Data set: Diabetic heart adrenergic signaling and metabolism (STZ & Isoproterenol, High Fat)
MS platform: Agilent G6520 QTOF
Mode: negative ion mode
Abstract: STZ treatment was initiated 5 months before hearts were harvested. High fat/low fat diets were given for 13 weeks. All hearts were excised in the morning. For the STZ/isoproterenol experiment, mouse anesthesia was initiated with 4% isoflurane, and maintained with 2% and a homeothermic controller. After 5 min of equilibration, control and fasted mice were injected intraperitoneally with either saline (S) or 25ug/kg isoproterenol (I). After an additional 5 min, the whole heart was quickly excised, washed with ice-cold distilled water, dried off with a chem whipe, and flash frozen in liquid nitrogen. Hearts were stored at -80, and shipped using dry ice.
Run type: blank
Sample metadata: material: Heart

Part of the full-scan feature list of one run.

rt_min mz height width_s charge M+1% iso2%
2.24 589.283 2.2e3 6 - - -
2.24 830.586 1.7e3 11 1 54 -
2.24 1061.203 1.6e3 12 1 76 64
2.24 755.519 1.4e3 10 - - -
2.25 752.538 2.3e3 22 - - -
2.25 806.566 2.1e3 8 - - -
2.25 641.547 1.8e3 16 - - -
2.25 449.158 1.5e3 11 - - -
2.27 983.959 3.4e3 16 - - -
2.27 841.937 2.8e3 26 1 25 -
2.27 751.533 2.5e3 20 - - -
2.27 991.916 2.0e3 14 1 27 44
2.27 614.502 1.7e3 12 - - -
2.27 253.205 1.5e3 19 - - -
2.29 136.884 4.9e3 13 - - -
2.29 681.508 2.7e3 12 1 40 -
2.29 174.046 2.4e3 11 - - -
2.29 804.582 1.9e3 11 1 52 -
2.29 711.915 1.7e3 21 - - -
2.29 515.130 1.6e3 9 1 37 -
2.30 281.035 5.8e3 13 1 14 -
2.30 201.025 4.3e3 13 - - -
2.30 635.184 4.0e3 12 - - -
2.30 825.585 3.5e3 13 - - -
2.30 627.530 3.5e3 14 1 52 56
2.30 243.050 3.2e3 15 - - -
2.30 753.533 2.4e3 14 1 52 -
2.30 93.028 2.1e3 11 - - -
2.30 135.887 1.6e3 12 - - -
2.30 862.623 1.5e3 12 - - -
2.32 197.057 5.6e3 15 1 15 -
2.32 709.917 4.5e3 18 - - -
2.32 637.187 2.5e3 12 - - -
2.32 369.225 2.4e3 5 - - -
2.32 321.062 1.6e3 11 - - -
2.34 367.227 5.9e3 6 - - -
2.34 519.092 2.9e3 5 - - -
2.34 293.044 1.8e3 14 - - -
2.34 521.085 1.7e3 6 - - -
2.35 516.281 4.5e3 10 - - -
2.35 331.251 3.7e3 7 - - -
2.35 514.286 3.6e3 8 - - -
2.35 295.943 2.0e3 5 - - -
2.35 515.281 1.4e3 4 - - -
2.35 517.269 1.4e3 11 - - -
2.37 151.044 2.8e3 8 - - -
2.37 303.219 1.9e3 6 - - -
2.37 465.108 1.6e3 10 - - -
2.37 285.086 1.5e3 28 - - -
2.39 952.535 5.1e3 9 1 52 -
2.39 574.293 2.9e3 8 1 40 -
2.39 966.549 2.9e3 8 1 61 -
2.39 1123.650 2.9e3 5 1 49 -
2.39 483.231 2.9e3 6 - - -
2.39 630.343 2.7e3 6 1 56 42
2.39 519.295 2.5e3 8 - - -
2.39 980.560 2.4e3 8 1 55 -
2.39 1121.639 2.4e3 5 1 68 -
2.39 978.553 1.9e3 8 1 55 -
2.39 393.226 1.6e3 7 - - -
2.39 484.239 1.6e3 5 - - -
2.40 576.305 5.8e3 7 1 36 -
2.40 954.548 4.9e3 10 1 53 -
2.40 600.307 4.9e3 7 1 38 -
2.40 564.327 3.8e3 8 - - -
2.40 1125.665 2.7e3 6 - - -
2.40 391.264 2.2e3 13 - - -
2.40 1127.679 1.5e3 6 1 54 -
2.40 982.575 1.4e3 10 1 54 -
2.40 774.535 1.4e3 6 1 62 -
2.42 520.318 6.0e3 9 1 33 -
2.42 224.059 5.8e3 12 - - -
2.42 478.277 5.3e3 10 - - -
2.42 124.994 5.1e3 11 - - -
2.42 750.528 4.5e3 8 - - -
2.42 407.203 4.2e3 11 1 28 -
2.42 242.067 2.8e3 9 - - -
2.42 598.350 2.7e3 7 1 37 -
2.42 1047.623 2.7e3 7 1 53 -
2.42 863.536 2.5e3 11 1 56 -
2.42 503.276 2.4e3 8 - - -
2.42 968.564 2.2e3 8 - - -
2.42 490.279 2.1e3 12 - - -
2.42 776.544 1.9e3 7 1 56 -
2.42 1061.662 1.8e3 7 1 62 -
2.42 168.033 1.5e3 8 - - -
2.44 496.269 5.9e3 9 1 29 -
2.44 492.294 5.8e3 11 1 32 -
2.44 607.374 4.7e3 6 - - -
2.44 975.610 4.0e3 9 - - -
2.44 451.260 3.4e3 8 - - -
2.44 970.579 3.3e3 10 1 52 -
2.44 419.239 3.1e3 11 - - -
2.44 1063.663 3.1e3 8 1 62 42
2.44 778.564 2.8e3 7 1 48 -
2.44 1003.637 2.5e3 8 1 55 -
2.44 543.308 2.4e3 7 - - -
2.44 902.526 2.0e3 10 1 57 -
2.44 488.260 1.9e3 9 - - -
2.44 547.368 1.5e3 10 - - -
2.45 1081.654 4.9e3 11 1 52 40
2.45 452.260 3.6e3 9 - - -
2.45 674.365 3.2e3 9 1 43 -
2.45 381.189 2.2e3 12 - - -
2.45 1035.640 2.0e3 8 1 70 47
2.45 916.555 1.9e3 12 1 55 -
2.45 78.954 1.9e3 12 - - -
2.45 1029.608 1.7e3 11 - - -
2.47 466.296 3.8e3 5 - - -
2.47 974.609 3.1e3 10 - - -
2.47 516.292 2.9e3 7 - - -
2.47 972.593 2.7e3 10 1 58 -
2.47 890.539 2.2e3 10 1 46 -
2.47 594.356 2.1e3 9 - - -
2.47 702.394 2.0e3 9 - - -
2.47 122.028 1.7e3 15 - - -
2.47 611.381 1.5e3 9 - - -
2.49 636.328 3.6e3 11 1 32 -
2.49 395.230 2.3e3 6 - - -
2.49 502.257 2.2e3 13 - - -
2.49 664.359 1.7e3 9 1 34 -
2.49 926.520 1.6e3 12 1 49 -
2.50 618.318 4.2e3 8 1 35 -
2.50 491.221 3.4e3 6 - - -
2.50 211.069 1.5e3 27 - - -
2.52 847.621 5.3e3 23 - - -
2.52 726.539 4.2e3 20 - - -
2.52 846.640 3.3e3 30 - - -
2.52 445.216 1.8e3 18 1 38 -
2.52 701.534 1.5e3 30 - - -
2.52 485.248 1.5e3 11 - - -
2.54 872.655 2.1e3 18 - - -
2.54 849.610 1.9e3 24 - - -
2.54 823.594 1.7e3 22 - - -
2.54 622.407 1.5e3 11 - - -
2.54 521.218 1.4e3 9 - - -
2.54 473.242 1.4e3 5 - - -
2.55 705.491 4.8e3 9 1 44 -
2.55 467.175 3.5e3 12 - - -
2.55 481.202 3.1e3 7 - - -
2.55 425.213 3.1e3 6 - - -
2.55 588.240 2.6e3 16 1 36 -
2.55 493.191 2.5e3 14 - - -
2.55 587.400 2.5e3 8 1 29 -
2.55 624.395 1.5e3 9 - - -
2.57 681.447 3.0e3 8 1 50 47
2.57 256.046 2.7e3 16 - - -
2.57 293.042 1.8e3 15 - - -
2.57 657.472 1.7e3 8 - - -
2.57 485.242 1.5e3 13 - - -
2.59 733.490 4.1e3 11 1 53 -
2.59 136.883 2.5e3 16 - - -
2.59 154.938 1.4e3 56 - - -
2.60 199.027 3.7e3 18 - - -
2.60 448.916 2.2e3 4 - - -
2.60 820.522 2.1e3 16 - - -
2.60 201.023 1.7e3 15 - - -
2.60 612.411 1.6e3 11 - - -
2.60 710.450 1.4e3 6 - - -
2.62 540.315 1.8e3 12 - - -
2.62 122.961 1.4e3 20 - - -
2.64 821.597 3.5e3 23 1 62 -
2.64 772.521 2.8e3 14 1 48 30
2.64 245.062 2.2e3 20 - - -
2.64 185.032 2.0e3 23 - - -
2.64 873.642 1.8e3 25 - - -
2.65 880.539 4.1e3 20 1 61 -
2.65 735.438 4.1e3 12 1 49 -
2.65 113.043 2.6e3 8 - - -
2.65 443.112 2.3e3 15 1 39 -
2.67 186.046 2.7e3 14 - - -
2.67 635.186 1.8e3 17 1 49 -
2.67 714.453 1.8e3 24 - - -
2.67 758.510 1.6e3 15 - - -
2.69 142.058 3.5e3 15 - - -
2.69 111.012 3.0e3 39 - - -
2.69 283.025 1.7e3 11 - - -
2.69 574.399 1.5e3 11 1 37 -
2.70 719.505 1.8e3 29 1 48 -
2.70 695.460 1.6e3 13 1 47 -
2.72 713.451 4.5e3 20 - - -
2.72 113.037 2.6e3 4 - - -
2.74 858.536 5.4e3 21 1 53 28
2.74 737.449 3.0e3 12 - - -
2.74 721.481 1.7e3 14 - - -
2.74 468.954 1.5e3 6 - - -
2.75 857.533 3.8e3 24 - - -
2.75 882.551 3.1e3 19 1 50 30
2.77 834.511 5.2e3 19 1 55 -
2.77 712.439 2.8e3 13 - - -
2.79 418.956 4.3e3 6 - - -
2.79 916.523 2.1e3 7 1 65 36
2.79 505.192 2.1e3 7 - - -
2.79 430.956 1.5e3 19 - - -
2.80 443.184 1.8e3 7 - - -
2.82 584.223 1.8e3 10 - - -
2.82 796.519 1.8e3 22 - - -
2.82 1095.723 1.8e3 6 1 59 36
2.83 528.286 4.0e3 12 1 35 -
2.83 582.220 3.0e3 9 - - -
2.83 351.205 2.7e3 7 - - -
2.83 172.949 1.6e3 69 - - -
2.85 303.219 3.9e3 12 1 23 -
2.85 321.195 3.0e3 6 - - -
2.85 168.980 2.6e3 7 - - -
2.85 381.217 2.6e3 8 - - -
2.85 395.231 2.2e3 6 - - -
2.85 327.217 1.9e3 11 - - -
2.85 439.257 1.7e3 7 - - -
2.87 558.219 5.6e3 13 1 30 47
2.87 437.261 5.4e3 4 - - -
2.87 307.181 4.9e3 7 1 18 -
2.87 337.189 3.0e3 11 - - -
2.87 382.940 2.0e3 7 - - -
2.87 483.283 1.7e3 8 - - -
2.88 253.071 4.3e3 5 - - -
2.88 323.175 4.0e3 6 - - -
2.88 367.201 3.3e3 7 1 23 -
2.88 977.531 2.3e3 10 - - -
2.88 384.937 1.9e3 5 - - -
2.88 1001.534 1.5e3 8 - - -
2.90 281.235 4.5e3 13 - - -
2.90 522.241 3.0e3 11 1 33 -
2.90 1174.772 1.8e3 9 1 62 -
2.90 411.226 1.8e3 7 - - -
2.90 455.253 1.6e3 10 - - -
2.90 769.441 1.4e3 17 - - -
2.92 309.160 5.4e3 7 1 24 -
2.92 353.185 4.4e3 6 1 21 -
2.92 712.470 3.6e3 16 - - -
2.92 196.027 3.5e3 15 - - -
2.92 318.968 2.6e3 4 - - -
2.92 1150.774 2.5e3 10 1 73 -
2.92 360.089 2.4e3 7 - - -
2.92 979.541 2.0e3 10 - - -
2.92 377.218 1.8e3 6 - - -
2.92 981.556 1.6e3 8 - - -
2.92 285.085 1.5e3 47 - - -
2.93 1152.788 3.3e3 12 1 63 -
2.93 1176.790 2.7e3 12 1 72 76
2.93 953.529 2.0e3 9 1 71 -
2.93 957.563 1.9e3 12 1 63 -
2.93 158.110 1.6e3 24 - - -
2.93 552.202 1.5e3 15 - - -
2.95 331.105 2.4e3 9 - - -
2.95 955.544 2.1e3 11 - - -
2.95 610.397 2.0e3 19 1 41 -
2.95 486.282 1.6e3 33 - - -
2.95 441.232 1.4e3 8 - - -
2.95 594.184 1.4e3 14 - - -
2.97 538.243 6.0e3 15 1 32 -
2.97 349.190 5.6e3 7 1 22 -
2.97 1180.820 2.3e3 10 1 73 -
2.97 540.252 2.3e3 9 - - -
2.97 594.180 1.4e3 10 - - -
2.98 474.244 6.1e3 11 1 32 -
2.98 495.295 4.4e3 10 - - -
2.98 450.252 3.6e3 8 1 30 -
2.98 745.522 3.3e3 37 1 45 -
2.98 496.288 1.9e3 14 - - -
3.00 510.217 4.6e3 13 1 27 31
3.00 301.097 2.4e3 7 - - -
3.02 339.184 4.8e3 8 - - -
3.02 239.055 4.5e3 6 - - -
3.02 438.274 3.1e3 12 - - -
3.02 431.094 2.2e3 24 - - -
3.03 738.495 4.4e3 45 - - -
3.03 641.451 2.0e3 30 1 39 -
3.03 699.513 2.0e3 31 - - -
3.03 739.487 1.5e3 25 - - -
3.05 636.414 2.1e3 29 1 41 -
3.05 256.049 1.6e3 12 - - -
3.05 247.031 1.4e3 9 - - -
3.07 771.541 2.8e3 32 - - -
3.07 290.047 2.4e3 12 - - -
3.07 305.200 2.2e3 6 - - -
3.07 793.456 2.0e3 29 1 60 -
3.07 141.008 1.6e3 54 - - -
3.08 640.446 3.7e3 31 - - -
3.08 686.504 3.3e3 35 - - -
3.08 699.520 1.9e3 25 - - -
3.08 686.405 1.8e3 26 - - -
3.10 506.312 2.4e3 10 - - -
3.10 183.003 2.0e3 8 - - -
3.12 505.316 3.8e3 7 - - -
3.12 468.287 2.9e3 9 - - -
3.12 508.322 2.2e3 18 - - -
3.12 309.087 1.6e3 30 - - -
3.13 283.018 2.9e3 30 - - -
3.13 410.148 2.5e3 7 - - -
3.13 493.286 1.7e3 9 - - -
3.13 795.459 1.7e3 35 - - -
3.13 307.147 1.5e3 9 - - -
3.15 410.218 2.1e3 12 - - -
3.17 164.054 2.8e3 58 - - -
3.17 390.250 2.3e3 8 - - -
3.17 1150.020 1.9e3 7 1 35 -
3.18 275.155 4.9e3 8 - - -
3.18 388.236 4.7e3 9 1 26 -
3.18 406.122 2.3e3 4 - - -
3.20 539.317 1.5e3 11 - - -
3.20 223.014 1.4e3 32 - - -
3.22 351.097 5.5e3 24 - - -
3.22 763.516 2.2e3 37 - - -
3.22 772.540 1.6e3 31 - - -
3.22 350.099 1.5e3 24 - - -
3.22 559.313 1.4e3 34 - - -
3.23 362.221 4.0e3 8 1 26 -
3.23 425.184 2.4e3 8 1 33 -
3.23 555.135 1.5e3 22 - - -
3.23 315.119 1.5e3 10 - - -
3.23 787.535 1.4e3 25 - - -
3.25 123.038 5.9e3 6 - - -
3.25 245.002 5.5e3 6 - - -
3.25 165.051 2.2e3 6 - - -
3.25 785.552 2.0e3 30 - - -
3.25 256.047 1.9e3 26 - - -
3.25 446.313 1.8e3 8 - - -
3.27 341.146 3.2e3 9 1 26 -
3.27 269.234 2.3e3 8 - - -
3.27 307.015 1.8e3 10 - - -
3.27 839.506 1.5e3 10 - - -
3.27 234.972 1.4e3 4 - - -
3.28 147.073 1.9e3 6 - - -
3.30 423.172 3.6e3 7 - - -
3.30 211.068 1.6e3 41 - - -
3.30 168.981 1.5e3 7 - - -
3.32 318.993 1.6e3 26 - - -
3.32 547.149 1.5e3 23 - - -
3.33 602.433 4.3e3 22 - - -
3.33 673.501 3.5e3 25 - - -
3.33 176.943 1.7e3 5 - - -
3.33 959.942 1.6e3 209 - - -
3.33 149.050 1.6e3 17 - - -
3.33 331.048 1.4e3 8 - - -
3.35 749.524 4.3e3 25 - - -
3.35 170.071 2.5e3 53 - - -
3.35 726.519 2.3e3 30 1 47 -
3.37 266.876 5.8e3 7 - - -
3.37 264.879 3.7e3 10 - - -
3.37 283.096 1.7e3 7 - - -
3.37 863.535 1.7e3 40 - - -
3.37 280.966 1.5e3 8 - - -
3.38 435.332 5.0e3 10 1 28 -
3.38 264.876 3.7e3 8 - - -
3.38 121.058 3.1e3 8 - - -
3.38 441.105 1.9e3 6 - - -
3.38 1121.989 1.7e3 14 - - -
3.38 628.445 1.5e3 24 1 53 -
3.38 392.298 1.4e3 9 - - -
3.40 357.265 5.2e3 9 1 29 -
3.40 137.052 3.0e3 7 - - -
3.40 363.196 2.8e3 8 - - -
3.40 750.523 2.1e3 26 - - -
3.40 861.566 1.7e3 18 - - -
3.40 415.304 1.4e3 10 - - -
3.42 310.825 5.0e3 7 - - -
3.42 313.225 3.5e3 12 - - -
3.42 308.827 3.0e3 7 - - -
3.42 862.536 2.2e3 32 - - -
3.42 603.436 1.9e3 22 - - -
3.42 485.066 1.5e3 12 - - -
3.42 759.294 1.5e3 7 1 57 -
3.42 737.302 1.4e3 5 - - -
3.42 417.306 1.4e3 6 - - -
3.42 848.605 1.4e3 31 - - -
3.43 359.280 4.8e3 10 1 32 -
3.43 1119.974 1.7e3 7 - - -
3.43 837.533 1.5e3 22 - - -
3.45 211.015 4.2e3 7 - - -
3.45 860.560 3.1e3 18 - - -
3.45 509.289 2.4e3 11 - - -
3.45 248.972 2.2e3 5 - - -
3.45 813.513 1.5e3 8 - - -
3.45 193.005 1.5e3 4 - - -
3.46 211.993 6.1e3 7 - - -
3.46 715.467 3.0e3 17 1 49 -
3.46 212.079 2.8e3 54 - - -
3.46 487.293 2.6e3 10 1 35 -
3.46 356.103 2.2e3 11 - - -
3.46 864.513 2.1e3 24 - - -
3.46 124.009 1.9e3 6 - - -
3.46 580.325 1.7e3 12 - - -
3.46 443.098 1.6e3 11 - - -
3.48 836.525 3.1e3 29 - - -
3.48 739.481 2.4e3 18 1 52 -
3.48 139.032 2.3e3 8 - - -
3.48 259.231 2.3e3 10 - - -
3.48 449.343 1.9e3 14 1 35 59
3.48 884.564 1.8e3 21 1 61 -
3.48 211.063 1.6e3 6 - - -
3.50 812.511 2.6e3 17 - - -
3.50 431.333 2.3e3 14 - - -
3.50 385.219 1.7e3 6 - - -
3.50 218.021 1.6e3 7 - - -
3.51 407.335 3.5e3 14 1 33 -
3.51 425.350 3.0e3 14 - - -
3.51 419.333 2.4e3 10 - - -
3.51 399.331 2.0e3 10 - - -
3.53 413.346 3.5e3 12 1 28 -
